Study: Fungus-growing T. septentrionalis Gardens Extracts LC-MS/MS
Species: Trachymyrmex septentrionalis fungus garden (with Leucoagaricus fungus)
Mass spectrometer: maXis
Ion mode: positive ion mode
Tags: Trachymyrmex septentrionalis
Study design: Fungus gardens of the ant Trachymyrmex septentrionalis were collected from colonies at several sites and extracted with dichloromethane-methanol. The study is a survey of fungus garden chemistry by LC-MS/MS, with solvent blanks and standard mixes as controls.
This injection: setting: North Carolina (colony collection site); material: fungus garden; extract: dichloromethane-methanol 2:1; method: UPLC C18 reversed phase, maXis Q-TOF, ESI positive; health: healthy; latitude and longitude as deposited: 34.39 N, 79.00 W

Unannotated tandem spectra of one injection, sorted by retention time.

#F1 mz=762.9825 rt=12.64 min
118.002 [7]
230.885 [12]
232.986 [7]
393.973 [12]
396.951 [8]
455.974 [10]
457.967 [7]
464.916 [8]
517.965 [7]
540.016 [23]
582.020 [10]
602.027 [65]
603.022 [13]
614.640 [7]
622.052 [9]
677.966 [100]
678.965 [43]
695.979 [35]
719.961 [11]
721.955 [71]
722.958 [18]
739.969 [50]

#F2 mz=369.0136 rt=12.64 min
97.992 [74]
116.967 [73]
126.138 [57]
149.980 [55]
155.010 [46]
237.010 [49]
258.964 [67]
259.970 [71]
284.290 [100]
286.297 [46]
289.983 [94]
291.999 [51]
299.193 [44]
299.980 [55]
300.984 [49]
310.983 [74]
313.937 [57]
329.142 [46]
349.885 [48]

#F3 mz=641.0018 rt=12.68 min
188.915 [23]
214.918 [30]
225.895 [34]
230.889 [29]
248.896 [35]
266.917 [24]
298.992 [23]
328.995 [41]
373.908 [41]
374.742 [21]
380.905 [31]
529.370 [27]
537.922 [27]
541.769 [30]
547.630 [20]
574.865 [29]
587.343 [22]
601.965 [22]
602.022 [71]
602.050 [53]
603.036 [100]
622.015 [27]

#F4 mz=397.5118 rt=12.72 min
113.961 [22]
115.958 [100]
116.953 [14]
133.968 [83]
176.986 [12]
184.949 [12]
229.925 [14]
249.959 [11]
269.932 [13]
277.966 [12]
287.044 [10]
297.973 [10]
298.971 [47]
305.978 [12]
308.959 [12]
318.978 [15]
328.979 [34]
337.983 [10]
348.988 [15]
373.957 [11]
375.953 [10]
394.980 [11]

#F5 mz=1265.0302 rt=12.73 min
214.919 [6]
230.891 [6]
248.900 [5]
283.912 [8]
364.830 [5]
366.849 [5]
483.737 [7]
522.751 [6]
594.654 [7]
611.568 [5]
622.013 [13]
644.009 [100]
645.007 [14]
765.170 [7]
804.283 [8]
822.537 [5]
858.784 [5]
874.347 [5]
968.411 [5]
1000.498 [6]
1025.821 [5]
1112.554 [6]

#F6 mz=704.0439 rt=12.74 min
241.993 [13]
246.861 [16]
331.725 [14]
406.719 [16]
499.977 [19]
500.696 [32]
503.129 [13]
530.725 [11]
531.632 [11]
547.737 [15]
566.660 [13]
586.613 [11]
589.757 [22]
602.016 [31]
606.743 [12]
622.000 [11]
622.031 [17]
632.637 [11]
635.954 [14]
639.911 [13]
644.005 [100]
697.953 [13]

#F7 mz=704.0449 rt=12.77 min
214.915 [6]
244.813 [7]
246.863 [10]
322.844 [7]
334.956 [7]
340.833 [6]
448.703 [12]
457.928 [7]
549.948 [9]
565.961 [6]
582.011 [6]
583.006 [8]
600.053 [6]
602.010 [8]
602.046 [8]
603.024 [6]
622.122 [8]
644.011 [100]
645.013 [6]
661.017 [7]
677.995 [8]
696.957 [6]

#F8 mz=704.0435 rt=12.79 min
158.009 [14]
269.931 [11]
340.794 [12]
345.294 [14]
345.806 [16]
370.756 [12]
432.752 [15]
446.756 [11]
448.740 [13]
488.741 [10]
541.997 [12]
602.007 [23]
608.025 [13]
621.995 [19]
622.067 [12]
640.763 [16]
641.480 [12]
644.002 [100]
644.969 [17]
645.026 [25]
678.989 [10]
694.970 [13]

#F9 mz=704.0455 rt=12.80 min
145.961 [11]
273.903 [9]
332.864 [22]
338.290 [12]
344.875 [21]
374.001 [10]
395.967 [11]
507.743 [18]
543.633 [8]
572.696 [6]
602.016 [21]
620.319 [11]
622.029 [35]
623.014 [8]
642.254 [15]
644.008 [100]
645.012 [28]
648.968 [14]
652.121 [6]
664.521 [9]
677.944 [13]
701.558 [6]

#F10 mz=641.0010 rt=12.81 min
230.889 [15]
290.018 [10]
376.811 [12]
414.091 [10]
443.139 [8]
476.806 [16]
477.936 [11]
485.655 [10]
490.689 [8]
509.475 [8]
519.998 [8]
520.874 [11]
531.733 [12]
539.995 [14]
561.998 [16]
582.027 [11]
583.022 [9]
602.024 [100]
602.969 [9]
603.030 [11]
622.043 [10]
640.994 [18]

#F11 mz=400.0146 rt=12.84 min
115.957 [100]
117.957 [11]
125.989 [11]
133.967 [25]
151.977 [10]
177.977 [9]
186.962 [10]
220.944 [8]
229.923 [12]
242.927 [9]
243.943 [9]
247.930 [7]
248.981 [8]
277.962 [9]
296.943 [9]
333.948 [9]
353.962 [10]
355.954 [9]
373.961 [10]
375.950 [7]
393.967 [16]
397.966 [11]

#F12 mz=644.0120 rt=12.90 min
126.997 [8]
164.921 [7]
328.968 [7]
344.867 [7]
385.749 [10]
404.699 [7]
431.133 [16]
441.124 [9]
453.923 [10]
492.662 [8]
537.162 [10]
538.021 [9]
580.666 [7]
582.018 [10]
583.026 [14]
583.888 [11]
602.019 [51]
603.033 [7]
638.000 [10]
639.973 [8]
640.987 [7]
644.005 [100]

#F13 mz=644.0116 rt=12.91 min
198.875 [6]
220.902 [5]
283.842 [7]
304.768 [6]
309.713 [8]
368.965 [6]
371.971 [7]
382.797 [7]
458.021 [6]
463.813 [7]
538.032 [8]
540.922 [6]
582.009 [6]
587.781 [6]
596.094 [6]
602.026 [42]
602.151 [6]
602.958 [6]
617.966 [7]
619.971 [5]
641.042 [11]
644.009 [100]

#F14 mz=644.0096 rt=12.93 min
172.856 [9]
208.967 [11]
241.007 [8]
257.004 [7]
270.976 [14]
274.797 [11]
328.915 [8]
366.336 [12]
456.198 [9]
506.619 [9]
515.100 [8]
520.014 [11]
535.659 [9]
536.835 [8]
561.997 [8]
582.008 [15]
602.030 [33]
602.085 [13]
622.039 [12]
623.034 [8]
639.889 [10]
644.008 [100]

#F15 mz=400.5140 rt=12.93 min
100.993 [8]
113.963 [14]
115.958 [100]
117.961 [8]
133.968 [34]
143.997 [9]
151.978 [12]
224.891 [7]
248.976 [12]
296.976 [7]
298.971 [13]
305.984 [11]
307.980 [14]
308.981 [15]
316.984 [11]
318.976 [9]
327.984 [8]
328.978 [13]
331.959 [14]
337.984 [7]
339.982 [13]
367.990 [8]

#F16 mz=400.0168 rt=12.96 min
115.957 [100]
126.964 [20]
133.968 [44]
194.943 [20]
226.913 [22]
227.991 [19]
229.916 [31]
243.939 [21]
246.915 [20]
277.962 [38]
295.979 [23]
308.977 [22]
329.958 [23]
331.949 [22]
333.951 [40]
338.982 [27]
353.950 [43]
373.963 [22]
375.959 [25]
376.941 [22]
393.966 [20]
396.708 [20]

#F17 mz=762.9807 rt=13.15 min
274.013 [13]
289.950 [16]
299.081 [17]
393.971 [15]
415.981 [16]
476.012 [17]
478.006 [17]
539.999 [31]
564.031 [14]
602.035 [32]
603.031 [22]
655.889 [15]
657.959 [13]
677.960 [100]
678.979 [25]
693.991 [12]
695.982 [65]
696.965 [16]
719.956 [15]
721.953 [83]
722.958 [20]
739.958 [50]

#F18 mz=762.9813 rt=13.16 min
393.980 [12]
415.993 [13]
444.964 [10]
477.959 [10]
491.914 [13]
582.034 [10]
582.944 [10]
602.012 [21]
602.047 [31]
632.707 [10]
676.000 [15]
677.001 [16]
677.987 [100]
678.379 [15]
678.971 [20]
691.995 [10]
696.000 [54]
698.016 [10]
705.997 [21]
721.968 [90]
722.960 [13]
739.989 [21]

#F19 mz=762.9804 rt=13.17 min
439.992 [14]
448.756 [12]
455.983 [17]
456.999 [14]
457.988 [11]
476.004 [15]
478.000 [20]
518.005 [11]
538.006 [17]
540.008 [37]
598.616 [11]
602.027 [41]
603.048 [11]
675.954 [24]
677.959 [100]
678.965 [42]
695.974 [54]
696.992 [14]
721.956 [81]
722.947 [16]
739.964 [35]
740.966 [15]

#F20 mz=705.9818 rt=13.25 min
415.823 [5]
462.813 [8]
495.866 [5]
510.706 [9]
576.021 [5]
582.015 [6]
583.021 [11]
602.043 [19]
620.074 [11]
626.024 [6]
643.927 [11]
644.009 [100]
645.009 [8]
646.836 [5]
648.309 [8]
656.053 [6]
657.980 [10]
659.963 [8]
679.922 [7]
680.156 [10]
685.962 [10]
705.983 [34]

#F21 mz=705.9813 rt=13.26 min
187.046 [16]
310.992 [13]
367.051 [9]
393.964 [15]
415.059 [10]
435.983 [15]
491.697 [14]
517.015 [8]
566.797 [10]
574.715 [12]
575.955 [7]
582.020 [22]
602.014 [34]
602.251 [10]
603.029 [17]
622.035 [10]
644.017 [100]
645.015 [22]
659.997 [7]
685.975 [11]
688.107 [10]
705.984 [51]

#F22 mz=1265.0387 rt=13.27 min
492.105 [5]
522.661 [9]
579.708 [10]
585.747 [7]
587.639 [5]
588.764 [10]
607.072 [12]
620.659 [7]
622.030 [6]
643.928 [5]
644.013 [100]
645.012 [17]
645.952 [9]
646.981 [12]
694.626 [7]
711.911 [7]
830.713 [5]
851.911 [4]
1145.408 [6]

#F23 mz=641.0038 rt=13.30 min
310.935 [6]
311.817 [6]
367.067 [12]
404.730 [14]
455.995 [9]
462.755 [15]
464.833 [10]
493.082 [13]
517.999 [13]
522.018 [17]
538.002 [18]
540.006 [13]
545.637 [10]
546.744 [12]
589.960 [12]
601.815 [14]
602.024 [100]
602.128 [6]
602.995 [12]
619.959 [15]

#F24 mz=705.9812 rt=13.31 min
194.970 [9]
293.955 [6]
430.191 [8]
506.922 [6]
563.013 [8]
602.036 [55]
602.967 [5]
617.962 [6]
623.029 [7]
639.975 [7]
644.008 [100]
644.051 [16]
644.871 [12]
645.014 [14]
660.978 [4]
683.985 [5]
685.981 [15]
686.972 [5]
705.986 [34]

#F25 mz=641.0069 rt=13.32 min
295.191 [20]
308.022 [10]
308.997 [15]
418.701 [11]
456.000 [11]
540.974 [9]
562.613 [9]
582.014 [14]
602.023 [100]
602.109 [13]
603.036 [11]
603.131 [16]
604.016 [10]
605.014 [13]

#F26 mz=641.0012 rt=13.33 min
330.991 [25]
331.221 [14]
368.971 [15]
436.780 [26]
455.998 [9]
463.229 [20]
467.823 [19]
518.014 [13]
525.132 [14]
526.171 [11]
533.067 [19]
540.001 [12]
583.070 [11]
598.960 [19]
602.023 [100]
603.029 [14]
619.967 [16]
623.002 [9]
623.055 [10]

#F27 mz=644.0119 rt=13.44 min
180.981 [6]
359.922 [4]
373.970 [6]
424.759 [8]
459.991 [6]
518.020 [6]
518.988 [8]
522.014 [6]
538.032 [7]
540.009 [8]
547.822 [6]
559.931 [5]
562.010 [9]
584.028 [5]
602.016 [26]
603.142 [8]
604.003 [10]
604.103 [6]
619.958 [7]
622.031 [5]
638.000 [6]
644.005 [100]

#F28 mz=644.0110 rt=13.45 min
137.987 [13]
177.042 [14]
228.960 [11]
269.984 [7]
280.865 [9]
285.928 [10]
320.899 [9]
420.748 [9]
476.963 [9]
478.990 [15]
497.985 [8]
532.660 [9]
538.824 [8]
561.997 [12]
582.016 [23]
599.949 [10]
602.035 [62]
603.018 [19]
604.014 [7]
630.015 [10]
639.998 [11]
644.007 [100]

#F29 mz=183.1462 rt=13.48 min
95.968 [11]
97.967 [100]
98.969 [19]
113.966 [19]
118.943 [15]
123.087 [12]
136.949 [15]
148.971 [5]
156.943 [18]
167.972 [18]

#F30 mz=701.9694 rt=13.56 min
357.965 [6]
448.833 [16]
500.005 [6]
514.753 [9]
534.340 [8]
591.095 [10]
602.063 [16]
622.044 [6]
624.040 [9]
641.509 [10]
643.935 [12]
644.002 [100]
646.006 [7]
659.994 [10]
685.974 [10]
695.959 [11]

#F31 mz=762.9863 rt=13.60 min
140.066 [12]
255.026 [12]
401.889 [16]
477.976 [13]
529.962 [15]
531.906 [12]
535.776 [21]
564.027 [11]
602.027 [23]
622.041 [24]
675.980 [17]
677.967 [100]
678.967 [23]
679.041 [14]
693.959 [15]
695.987 [13]
706.011 [20]
721.951 [34]
722.959 [15]
722.991 [16]
724.000 [17]
739.967 [18]

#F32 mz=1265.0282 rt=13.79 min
460.727 [9]
605.006 [6]
622.036 [10]
626.804 [5]
643.881 [6]
643.948 [6]
644.016 [100]
645.025 [13]
645.110 [9]
646.899 [6]
773.983 [5]
865.690 [4]
954.570 [5]
1069.307 [6]
1110.699 [9]
1169.730 [6]

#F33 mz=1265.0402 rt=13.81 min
531.776 [4]
555.743 [4]
644.015 [100]
645.016 [12]
783.853 [9]
971.443 [16]
1003.210 [4]
1202.536 [9]
1260.422 [4]

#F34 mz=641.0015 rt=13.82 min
232.921 [5]
240.145 [7]
244.887 [8]
288.925 [7]
319.991 [10]
369.885 [5]
389.976 [7]
399.907 [4]
476.779 [4]
491.771 [4]
492.678 [4]
497.972 [6]
506.105 [4]
525.927 [5]
540.007 [12]
552.739 [6]
582.006 [9]
602.023 [100]
604.036 [9]
620.011 [4]
622.028 [7]

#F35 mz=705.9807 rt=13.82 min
269.011 [7]
351.960 [6]
474.713 [9]
517.998 [10]
538.007 [8]
544.708 [8]
582.014 [8]
582.970 [9]
583.023 [9]
602.027 [26]
603.033 [10]
611.964 [10]
622.018 [14]
643.943 [9]
644.019 [84]
645.018 [18]
646.773 [9]
677.981 [6]
685.990 [6]
686.959 [11]
698.004 [8]
705.982 [100]

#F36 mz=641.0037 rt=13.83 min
251.084 [7]
333.958 [5]
341.937 [5]
392.813 [5]
403.124 [5]
423.220 [6]
460.211 [5]
466.772 [6]
519.983 [8]
538.021 [6]
540.990 [8]
562.027 [5]
582.020 [5]
602.031 [100]
602.978 [4]
603.033 [11]
622.033 [4]
631.503 [8]
640.997 [24]

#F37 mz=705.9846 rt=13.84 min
293.980 [10]
323.218 [8]
461.099 [10]
475.982 [8]
483.684 [9]
511.932 [8]
538.033 [13]
576.937 [13]
582.011 [11]
601.722 [15]
602.036 [36]
603.069 [8]
621.004 [11]
622.006 [9]
636.772 [10]
644.013 [100]
644.994 [17]
645.066 [11]
657.993 [8]
661.956 [9]
685.969 [22]
705.980 [45]

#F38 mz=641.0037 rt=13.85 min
279.980 [6]
375.961 [9]
393.969 [7]
442.987 [7]
445.917 [10]
455.980 [8]
471.205 [8]
501.808 [7]
506.941 [6]
509.966 [7]
556.742 [11]
558.007 [5]
581.992 [10]
582.027 [8]
602.023 [100]
602.094 [14]
602.930 [7]
603.031 [18]
603.287 [6]
618.047 [7]
619.959 [6]
641.004 [18]

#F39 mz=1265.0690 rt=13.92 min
188.025 [8]
233.892 [9]
356.383 [5]
482.232 [5]
498.513 [7]
512.701 [7]
515.998 [11]
527.572 [8]
579.685 [4]
612.360 [6]
643.926 [11]
643.995 [100]
645.005 [34]
713.947 [7]
1208.872 [6]

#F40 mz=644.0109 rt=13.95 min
168.004 [5]
204.966 [5]
227.961 [6]
250.014 [6]
353.947 [7]
354.934 [6]
393.964 [10]
409.818 [6]
455.958 [7]
484.793 [5]
518.014 [9]
519.014 [6]
538.017 [7]
540.046 [7]
582.010 [9]
582.987 [5]
584.156 [5]
602.029 [55]
602.158 [6]
603.047 [10]
640.984 [5]
644.007 [100]

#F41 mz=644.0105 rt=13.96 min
241.896 [8]
324.775 [8]
342.937 [11]
393.982 [12]
412.785 [9]
412.967 [8]
415.963 [9]
435.792 [8]
457.989 [13]
521.990 [8]
559.945 [8]
562.002 [18]
582.006 [20]
582.051 [7]
602.025 [81]
602.113 [7]
604.028 [16]
619.953 [9]
637.958 [15]
639.955 [22]
640.975 [9]
644.011 [100]

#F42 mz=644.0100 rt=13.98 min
125.989 [6]
286.921 [9]
300.999 [13]
314.942 [6]
329.951 [4]
393.974 [6]
460.071 [6]
465.875 [5]
477.972 [4]
497.998 [5]
511.861 [7]
519.985 [9]
540.044 [11]
551.975 [5]
562.016 [15]
583.041 [5]
593.959 [5]
599.934 [6]
602.027 [77]
603.038 [9]
621.016 [6]
644.002 [100]

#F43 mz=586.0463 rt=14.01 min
268.920 [8]
306.957 [15]
331.762 [5]
382.854 [8]
393.966 [11]
399.909 [11]
455.986 [14]
496.007 [8]
558.017 [100]
586.048 [19]
